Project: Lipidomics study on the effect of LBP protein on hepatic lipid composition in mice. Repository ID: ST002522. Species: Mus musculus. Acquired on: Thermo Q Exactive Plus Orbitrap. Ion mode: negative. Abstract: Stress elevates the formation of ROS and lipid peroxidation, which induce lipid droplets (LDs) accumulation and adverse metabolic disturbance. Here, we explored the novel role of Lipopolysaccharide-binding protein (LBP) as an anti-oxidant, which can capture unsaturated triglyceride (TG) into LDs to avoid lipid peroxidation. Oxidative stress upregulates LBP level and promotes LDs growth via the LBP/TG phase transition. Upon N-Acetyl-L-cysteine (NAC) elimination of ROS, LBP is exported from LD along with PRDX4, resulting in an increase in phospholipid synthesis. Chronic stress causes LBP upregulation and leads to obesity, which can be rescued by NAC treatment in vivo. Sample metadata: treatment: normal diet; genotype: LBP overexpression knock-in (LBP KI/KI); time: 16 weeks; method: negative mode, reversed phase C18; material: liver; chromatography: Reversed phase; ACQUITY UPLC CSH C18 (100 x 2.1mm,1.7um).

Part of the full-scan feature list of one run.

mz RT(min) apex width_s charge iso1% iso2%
928.450 10.06 5.0e4 6 - - -
1538.128 10.08 2.1e5 5 - - -
214.998 10.08 1.4e5 29 - - -
493.239 10.08 1.2e5 28 - - -
911.568 10.08 1.1e5 5 - - -
229.872 10.08 1.0e5 43 - - -
361.161 10.08 8.5e4 23 - - -
215.066 10.08 7.5e4 12 - - -
230.047 10.08 4.8e4 7 - - -
239.948 10.08 4.7e4 28 - - -
1002.516 10.10 2.7e5 14 1 79 -
1076.519 10.10 2.4e5 4 - - -
930.512 10.10 2.1e5 10 - - -
403.262 10.10 4.6e4 26 - - -
886.477 10.12 2.9e5 10 1 66 -
918.550 10.12 2.7e5 10 - - -
1018.489 10.12 2.5e5 7 1 53 -
724.524 10.12 2.3e5 7 1 50 -
377.270 10.12 1.8e5 46 - - -
864.526 10.12 1.6e5 15 - - -
293.210 10.12 4.7e4 11 - - -
750.540 10.15 2.6e5 7 1 52 -
1700.115 10.15 1.9e5 5 1 105 60
991.504 10.15 1.5e5 14 - - -
889.537 10.15 1.5e5 7 - - -
459.324 10.15 1.3e5 62 - - -
213.013 10.15 1.1e5 17 - - -
457.314 10.15 1.1e5 45 - - -
257.137 10.15 1.0e5 49 - - -
218.140 10.15 9.8e4 8 - - -
805.663 10.17 3.3e5 7 - - -
201.399 10.17 2.9e5 8 - - -
215.986 10.17 7.5e4 12 - - -
919.553 10.19 1.3e5 14 - - -
287.221 10.19 1.2e5 54 - - -
241.143 10.19 1.0e5 18 - - -
316.255 10.19 1.0e5 50 - - -
243.122 10.19 8.2e4 55 - - -
289.127 10.19 6.6e4 91 - - -
271.117 10.19 6.6e4 55 - - -
